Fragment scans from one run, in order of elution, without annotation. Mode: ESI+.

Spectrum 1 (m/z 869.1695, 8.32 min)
++++ [> 50 %]:
809.5923 869.1764 866.6548 844.6839 685.5988 845.6741
+++ [20–50 %]:
184.0739 808.5835 683.5927
++ [5–20 %]:
706.6635 709.6003 807.5809 146.9827 661.6011 806.9476 844.6343 818.7387 867.6568

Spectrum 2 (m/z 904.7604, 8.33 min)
++++ [> 50 %]:
846.6846
++ [5–20 %]:
845.6805 184.0739

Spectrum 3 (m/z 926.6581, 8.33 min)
++++ [> 50 %]:
926.6642 866.6536
+++ [20–50 %]:
868.6746 508.3665
++ [5–20 %]:
448.3463 846.6796
+ [≤ 5 %]:
358.0647 371.1018 683.5902 466.3471 568.3906

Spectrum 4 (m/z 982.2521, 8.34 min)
++++ [> 50 %]:
982.2548
+++ [20–50 %]:
371.1010 355.0700
++ [5–20 %]:
445.1196 429.0883 341.0177
+ [≤ 5 %]:
281.0505 519.1364 297.0822 503.1067 266.9993 299.0609 359.0283 223.0634

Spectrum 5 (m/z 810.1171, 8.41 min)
++++ [> 50 %]:
661.6097 520.4471
++ [5–20 %]:
792.6514 774.6440 661.6442 536.4213 519.4236 494.4181

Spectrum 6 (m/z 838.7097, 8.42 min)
++++ [> 50 %]:
820.7000 838.7070
+++ [20–50 %]:
658.6471
++ [5–20 %]:
264.2689 640.6369 676.6592

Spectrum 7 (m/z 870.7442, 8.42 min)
++++ [> 50 %]:
794.6852 184.0741
+++ [20–50 %]:
632.6334 812.6932
++ [5–20 %]:
59.0638 867.8966 614.6214 264.2689 650.6422

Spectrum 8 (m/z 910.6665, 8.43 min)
++++ [> 50 %]:
910.6588
+++ [20–50 %]:
492.3713
++ [5–20 %]:
850.6381
+ [≤ 5 %]:
552.3971 612.4094 510.3883 894.6785 432.3524 450.3617

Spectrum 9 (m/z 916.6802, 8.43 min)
++++ [> 50 %]:
858.6929 916.6738
++ [5–20 %]:
834.6766 184.0741
+ [≤ 5 %]:
857.5912

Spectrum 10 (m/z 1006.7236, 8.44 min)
++++ [> 50 %]:
1006.7222
+++ [20–50 %]:
794.6829 195.0360
++ [5–20 %]:
812.6954 632.6320
+ [≤ 5 %]:
614.6239 264.2694 650.6439

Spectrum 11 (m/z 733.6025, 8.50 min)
++++ [> 50 %]:
733.6027
++ [5–20 %]:
59.0618
+ [≤ 5 %]:
341.2820 280.2566

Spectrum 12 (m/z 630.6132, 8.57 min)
++++ [> 50 %]:
630.6169
+++ [20–50 %]:
264.2664
++ [5–20 %]:
252.2683 612.6017 262.2506
+ [≤ 5 %]:
282.2739 280.2722 628.5959 600.6136 612.6428 600.5882

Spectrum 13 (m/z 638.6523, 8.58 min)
++++ [> 50 %]:
638.6503
++ [5–20 %]:
59.0627 509.1874 621.3050 621.3223 621.5108 603.5126 565.2490 565.2283 339.2859
+ [≤ 5 %]:
621.2769 283.2619 59.0746 271.2065 341.2834 603.5421 562.5927

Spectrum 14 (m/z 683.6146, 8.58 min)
++++ [> 50 %]:
578.5095 409.3218
+++ [20–50 %]:
410.3269 408.3191 384.3156 385.3207 386.3229 577.5032 383.3116
++ [5–20 %]:
576.4988 411.3387 577.5231 407.3239 59.0646 666.4579 666.5751 264.2379 265.2443

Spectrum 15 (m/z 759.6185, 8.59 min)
++++ [> 50 %]:
504.1037 281.0504 282.0517
+++ [20–50 %]:
430.0865 341.0176 759.6169 503.1074 342.0181 429.0890 416.0349 415.0345 355.0702 356.0706 221.0841
++ [5–20 %]:
299.0613 300.0594 222.0842 147.0653

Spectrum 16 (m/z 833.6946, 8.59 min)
++++ [> 50 %]:
833.6929
++ [5–20 %]:
816.7139 654.6605 636.6538
+ [≤ 5 %]:
653.6623 636.6050 59.0633 184.0719 574.4965 636.5850 635.5910 635.6395 397.3741 798.6730 652.6672 635.6657 648.5829

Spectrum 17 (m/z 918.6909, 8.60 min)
++++ [> 50 %]:
918.6942 860.6950
+++ [20–50 %]:
836.6870
++ [5–20 %]:
831.5828 735.6191 859.6798 859.5974
+ [≤ 5 %]:
859.7228 184.0718 858.6948

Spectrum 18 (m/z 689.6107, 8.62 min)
++++ [> 50 %]:
59.0619 672.6678 504.3087
+++ [20–50 %]:
59.0730 358.0666

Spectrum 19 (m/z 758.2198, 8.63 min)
++++ [> 50 %]:
758.2157
+++ [20–50 %]:
503.1057 281.0511 429.0875 341.0177
++ [5–20 %]:
355.0697 415.0358 299.0620 221.0845
+ [≤ 5 %]:
359.0276 326.9656 147.0659 207.0318 295.1026 149.0450 225.0423 266.9986 741.1909

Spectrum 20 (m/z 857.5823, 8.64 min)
++++ [> 50 %]:
839.7105
+++ [20–50 %]:
677.6600 659.6497
++ [5–20 %]:
676.6528 292.3009 658.6470 647.6465 695.6755 838.7217 195.0348 857.5871 293.3026
+ [≤ 5 %]:
661.6658

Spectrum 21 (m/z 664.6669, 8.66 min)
++++ [> 50 %]:
664.6651 646.6436
+++ [20–50 %]:
264.2672 646.6690
++ [5–20 %]:
647.5480 59.0637 552.3291 282.2814 628.6288 549.4720 647.4168 495.2656 608.3983
+ [≤ 5 %]:
647.5353

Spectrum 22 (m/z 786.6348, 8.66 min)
++++ [> 50 %]:
786.6319
+++ [20–50 %]:
395.3515
++ [5–20 %]:
645.6112 392.2901 397.3665
+ [≤ 5 %]:
339.2922 307.2995 390.2756 518.3693 624.6278 448.3614 784.1224

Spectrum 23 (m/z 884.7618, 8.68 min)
++++ [> 50 %]:
873.7091 872.7064
+++ [20–50 %]:
874.7121 184.0736
++ [5–20 %]:
836.6168 835.6132 712.6285 711.6166 837.6182

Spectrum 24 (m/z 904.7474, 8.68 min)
++++ [> 50 %]:
846.6939 904.7349
++ [5–20 %]:
184.0725 898.7224 504.3391 575.4974 898.6907 869.7114
+ [≤ 5 %]:
719.6986 587.4666 763.6740 590.4497 613.4731 719.6738

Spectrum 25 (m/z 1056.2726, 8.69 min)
++++ [> 50 %]:
1056.2709
+++ [20–50 %]:
371.1016
++ [5–20 %]:
355.0689 445.1198 429.0893
+ [≤ 5 %]:
341.0175 281.0518 519.1349 503.1067 297.0821 1048.7664 267.0016 299.0604 223.0633

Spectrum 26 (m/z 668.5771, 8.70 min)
++++ [> 50 %]:
668.5854
+++ [20–50 %]:
395.3157 549.4874 369.3026
++ [5–20 %]:
397.3288 650.6455 577.5151 563.5076 423.3406 409.3285 383.3184
+ [≤ 5 %]:
650.6088 633.5878 239.2365 563.4782 123.1187 650.6805

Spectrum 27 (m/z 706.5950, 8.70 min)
++++ [> 50 %]:
706.5937
+++ [20–50 %]:
601.5161 407.3145 409.3284
++ [5–20 %]:
689.5710
+ [≤ 5 %]:
573.4885 433.3268 263.2388 411.3450 265.2538

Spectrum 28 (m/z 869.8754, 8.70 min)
++++ [> 50 %]:
184.0726 684.6036 810.5961 686.6104 866.7095 844.6951
+++ [20–50 %]:
844.7218 843.7142 810.6417
++ [5–20 %]:
207.9965 728.6429

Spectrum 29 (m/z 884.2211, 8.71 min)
++++ [> 50 %]:
872.7072 873.7104
++ [5–20 %]:
184.0737 835.6158 836.6232 711.6242 712.6301

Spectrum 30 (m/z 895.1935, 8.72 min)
++++ [> 50 %]:
835.6154 711.6230
+++ [20–50 %]:
689.6397
++ [5–20 %]:
895.1867 836.6200 146.9825 712.6298

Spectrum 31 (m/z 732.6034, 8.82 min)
++++ [> 50 %]:
732.6091
++ [5–20 %]:
599.5012 435.3448 433.3321 437.3607 715.5847 627.5309 409.3310
+ [≤ 5 %]:
407.3113 184.0726 339.2892 601.5121 547.4691 461.3606 697.5664 340.2945 573.4827 591.5485

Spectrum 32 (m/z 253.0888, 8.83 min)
++++ [> 50 %]:
195.0361 116.9687
+++ [20–50 %]:
59.0633
++ [5–20 %]:
253.0893 134.9793

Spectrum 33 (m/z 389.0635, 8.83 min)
++++ [> 50 %]:
195.0364
+++ [20–50 %]:
116.9689
++ [5–20 %]:
371.0523 389.0670
+ [≤ 5 %]:
134.9791

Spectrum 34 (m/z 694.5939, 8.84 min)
++++ [> 50 %]:
694.5933
+++ [20–50 %]:
575.5009 421.3324 397.3313
++ [5–20 %]:
579.5320 395.3134 407.3106 589.5208
+ [≤ 5 %]:
603.5398 393.2970 263.2383 423.3529 677.5642

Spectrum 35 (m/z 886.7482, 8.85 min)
++++ [> 50 %]:
851.7070 184.0735
+++ [20–50 %]:
573.4855
++ [5–20 %]:
589.4808 597.4854 599.5024 615.5000 571.4728 569.4572 601.5203 833.6938
+ [≤ 5 %]:
869.7012 689.6453 575.4958 852.6315

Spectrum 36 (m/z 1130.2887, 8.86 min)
++++ [> 50 %]:
1130.2900
++ [5–20 %]:
355.0707 445.1189 371.0984 429.0908
+ [≤ 5 %]:
519.1483 371.1253 281.0496 341.0171 223.0695 285.0250 503.0984 429.0670 267.0013 359.0280

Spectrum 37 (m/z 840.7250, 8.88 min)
++++ [> 50 %]:
822.7155 840.7208
+++ [20–50 %]:
660.6616
++ [5–20 %]:
264.2676 642.6544
+ [≤ 5 %]:
678.6716

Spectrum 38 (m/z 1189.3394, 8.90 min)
++++ [> 50 %]:
1189.3356
++ [5–20 %]:
1154.8682 524.5463 1154.8859 1056.9012 1056.9357 908.7153
+ [≤ 5 %]:
886.7345 991.8508 59.0633 264.2684 909.6921

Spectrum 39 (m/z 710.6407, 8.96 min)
++++ [> 50 %]:
410.3344 411.3387 605.5413 577.5081
+++ [20–50 %]:
409.3313 436.3506 576.5068 437.3519 604.5353 412.3508 413.3546
++ [5–20 %]:
435.3427 693.5985 439.3678 603.5443 266.2556 438.3648 265.2522

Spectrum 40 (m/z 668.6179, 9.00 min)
++++ [> 50 %]:
633.5756
+++ [20–50 %]:
668.6151 369.3339
++ [5–20 %]:
339.2894 397.3658 311.2583 367.3185

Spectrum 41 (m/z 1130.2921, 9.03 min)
++++ [> 50 %]:
1130.2893
++ [5–20 %]:
371.1014 355.0693 445.1187 429.0868
+ [≤ 5 %]:
341.0175 281.0511 519.1368 503.1049 297.0823 266.9984 299.0620 359.0271

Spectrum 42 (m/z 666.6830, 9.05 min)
++++ [> 50 %]:
647.4561 666.6852
+++ [20–50 %]:
591.4014 649.5598 647.4783 347.1710
++ [5–20 %]:
59.0640 441.2961 291.1189 479.2705 648.5751 575.4857 551.5064
+ [≤ 5 %]:
347.1879 311.2940

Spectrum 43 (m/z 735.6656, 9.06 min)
++++ [> 50 %]:
602.5206 436.3519 438.3661
+++ [20–50 %]:
435.3461 437.3608
++ [5–20 %]:
718.6053 601.5159 630.5520 408.3195 407.3115
+ [≤ 5 %]:
263.2386

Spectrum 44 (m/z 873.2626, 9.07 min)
++++ [> 50 %]:
873.2634
++ [5–20 %]:
59.0639
+ [≤ 5 %]:
184.0727 870.4503

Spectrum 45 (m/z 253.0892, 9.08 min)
++++ [> 50 %]:
195.0367 116.9683
+++ [20–50 %]:
59.0634
++ [5–20 %]:
253.0904 134.9798

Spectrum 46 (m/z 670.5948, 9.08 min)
++++ [> 50 %]:
670.5955 397.3275 551.4998
++ [5–20 %]:
383.3146 369.3013 565.5196
+ [≤ 5 %]:
537.4872 239.2348

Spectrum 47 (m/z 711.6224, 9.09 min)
++++ [> 50 %]:
711.6184
+++ [20–50 %]:
59.0648
++ [5–20 %]:
577.5186 397.3133 423.3545 653.6910 577.5405
+ [≤ 5 %]:
411.3646 397.3372

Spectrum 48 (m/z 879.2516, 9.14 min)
++++ [> 50 %]:
879.2585
+++ [20–50 %]:
869.7158
++ [5–20 %]:
843.7079 861.7199 605.4931 59.0625 563.4838 575.5068 551.5313
+ [≤ 5 %]:
355.0724 843.7411 587.4758 605.4698 429.0889 606.5172 603.5145 337.2803 593.5189

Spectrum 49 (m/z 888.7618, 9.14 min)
++++ [> 50 %]:
888.7596 853.7251
+++ [20–50 %]:
575.5017
++ [5–20 %]:
597.4822 601.5155 589.4796 617.5101 615.4945 573.4845 571.4683 591.4952 871.7288 835.7183
+ [≤ 5 %]:
599.4965

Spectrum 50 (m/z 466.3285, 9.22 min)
++++ [> 50 %]:
466.3246 294.3163
+++ [20–50 %]:
312.3239 448.3164
++ [5–20 %]:
392.3018 343.0067 449.0997
+ [≤ 5 %]:
431.0777 195.0412 343.9364 341.0062 225.0602 433.0800

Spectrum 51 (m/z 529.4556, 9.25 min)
++++ [> 50 %]:
529.4629
+++ [20–50 %]:
217.0208 335.2276
++ [5–20 %]:
487.4500 195.0407 165.0569 235.1943 335.1236 235.1651 219.1756
+ [≤ 5 %]:
59.0637 75.0466

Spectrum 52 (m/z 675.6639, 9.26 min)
++++ [> 50 %]:
640.6260
+++ [20–50 %]:
360.3524
++ [5–20 %]:
675.6632

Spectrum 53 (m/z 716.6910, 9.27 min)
++++ [> 50 %]:
716.6880
+++ [20–50 %]:
59.0636
+ [≤ 5 %]:
600.5070 460.3500 438.3635 578.5214 411.3463 577.5165 437.3617 699.5930

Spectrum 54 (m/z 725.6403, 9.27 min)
++++ [> 50 %]:
725.6354
++ [5–20 %]:
59.0629
+ [≤ 5 %]:
665.6525 605.5470 195.0346 627.5197 723.2881 627.5413 716.5988 610.5227

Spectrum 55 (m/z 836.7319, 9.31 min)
++++ [> 50 %]:
836.7301 563.4642
+++ [20–50 %]:
549.4847 565.4828
++ [5–20 %]:
591.4991 819.7014 537.4522 551.5001 577.5169
+ [≤ 5 %]:
651.5305 523.4661

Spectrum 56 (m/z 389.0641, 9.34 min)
++++ [> 50 %]:
195.0361
+++ [20–50 %]:
116.9687
++ [5–20 %]:
371.0552 389.0650
+ [≤ 5 %]:
134.9780

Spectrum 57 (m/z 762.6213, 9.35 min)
++++ [> 50 %]:
491.4077 680.6188 465.3911 573.4846
+++ [20–50 %]:
463.3774 601.5150 547.4678 575.5012
++ [5–20 %]:
519.4388 745.6287 545.4518 517.4261
+ [≤ 5 %]:
489.3907 263.2380

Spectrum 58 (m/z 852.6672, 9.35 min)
++++ [> 50 %]:
195.0364 852.6619
++ [5–20 %]:
577.5150 561.4848 563.5006 658.6416 601.5121 835.6492 551.5043 835.7310
+ [≤ 5 %]:
116.9702 770.6134

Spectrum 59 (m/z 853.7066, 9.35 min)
++++ [> 50 %]:
195.0353
+++ [20–50 %]:
793.5518
++ [5–20 %]:
578.5120 601.5294 818.7268 564.5044 59.0629 562.4995 196.0402 793.6024 535.4763 552.5023 836.6132 537.4916
+ [≤ 5 %]:
116.9727 578.5427 562.4748 561.4786

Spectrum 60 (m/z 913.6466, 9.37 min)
++++ [> 50 %]:
896.7348 616.4961 614.4756 602.5252 878.7256
+++ [20–50 %]:
615.4908 601.5181 195.0377 600.5018 613.4794 596.4835 432.0839
++ [5–20 %]:
599.4873 614.4943 597.4806 878.7568 277.2193 598.4818

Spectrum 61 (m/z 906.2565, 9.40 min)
++++ [> 50 %]:
906.2522 429.0880
+++ [20–50 %]:
355.0698
++ [5–20 %]:
341.0179 281.0515 221.0846 503.1064 889.2264
+ [≤ 5 %]:
295.1034 415.0359 359.0283 299.0615 651.1415 489.0544 903.3444 400.9842 577.1232 207.0320

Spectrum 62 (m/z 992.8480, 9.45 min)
++++ [> 50 %]:
992.8358 974.8318
++ [5–20 %]:
548.5366 264.2680
+ [≤ 5 %]:
566.5484 574.5515

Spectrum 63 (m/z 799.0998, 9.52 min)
++++ [> 50 %]:
411.0458
+++ [20–50 %]:
227.0553 217.0180 781.6491 511.3623 605.0710
++ [5–20 %]:
259.0804 197.0798 799.0938 198.0836 155.0711 780.6096
+ [≤ 5 %]:
199.0849

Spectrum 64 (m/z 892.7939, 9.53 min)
++++ [> 50 %]:
892.7887 575.5014 857.7548 603.5336 577.5164 601.5173
+++ [20–50 %]:
875.7632
++ [5–20 %]:
619.5235 573.4857 593.5057 592.4992 839.7407 618.5137
+ [≤ 5 %]:
605.5453 576.5013

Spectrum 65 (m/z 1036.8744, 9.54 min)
++++ [> 50 %]:
1018.8585
+++ [20–50 %]:
1036.8649
++ [5–20 %]:
574.5532 592.5632
+ [≤ 5 %]:
264.2694

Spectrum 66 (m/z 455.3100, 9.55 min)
++++ [> 50 %]:
455.3131 197.0815
+++ [20–50 %]:
154.0594 231.0994
++ [5–20 %]:
334.9180 255.1395 211.1010 245.1236 237.1216 201.0869 189.1709 169.0904 151.0698 149.1333
+ [≤ 5 %]:
95.0979

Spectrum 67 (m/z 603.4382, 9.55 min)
++++ [> 50 %]:
603.4412
+++ [20–50 %]:
197.0802
++ [5–20 %]:
571.4130
+ [≤ 5 %]:
571.4320 135.1190 585.4214 237.1067 521.3584 163.1454 219.1091 203.1716 263.1304 215.1775 479.3178 455.3213 201.1573 147.1203 177.1643

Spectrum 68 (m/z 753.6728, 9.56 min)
++++ [> 50 %]:
753.6655
++ [5–20 %]:
710.5354 439.3804 59.0657 197.0841 480.3990
+ [≤ 5 %]:
173.1371

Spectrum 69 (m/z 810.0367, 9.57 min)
++++ [> 50 %]:
578.5206
+++ [20–50 %]:
550.4869 577.5195
++ [5–20 %]:
549.4811

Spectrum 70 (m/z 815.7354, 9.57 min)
++++ [> 50 %]:
798.6362
+++ [20–50 %]:
197.0809 198.0851 574.4898
++ [5–20 %]:
544.4442 518.4269 199.0871 548.4741 600.5031 780.6269 573.4835 522.4568 547.4691 517.4203 543.4399 576.5056 570.4547
+ [≤ 5 %]:
572.4749

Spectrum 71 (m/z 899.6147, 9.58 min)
++++ [> 50 %]:
817.6088
++ [5–20 %]:
899.6066

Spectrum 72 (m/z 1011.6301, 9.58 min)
++++ [> 50 %]:
817.6059
++ [5–20 %]:
1011.6341

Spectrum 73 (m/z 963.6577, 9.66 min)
++++ [> 50 %]:
769.6272
+++ [20–50 %]:
963.6588
++ [5–20 %]:
217.0173

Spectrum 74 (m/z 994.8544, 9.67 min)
++++ [> 50 %]:
976.8465 994.8549
++ [5–20 %]:
576.5719 264.2677 195.0356
+ [≤ 5 %]:
548.5400

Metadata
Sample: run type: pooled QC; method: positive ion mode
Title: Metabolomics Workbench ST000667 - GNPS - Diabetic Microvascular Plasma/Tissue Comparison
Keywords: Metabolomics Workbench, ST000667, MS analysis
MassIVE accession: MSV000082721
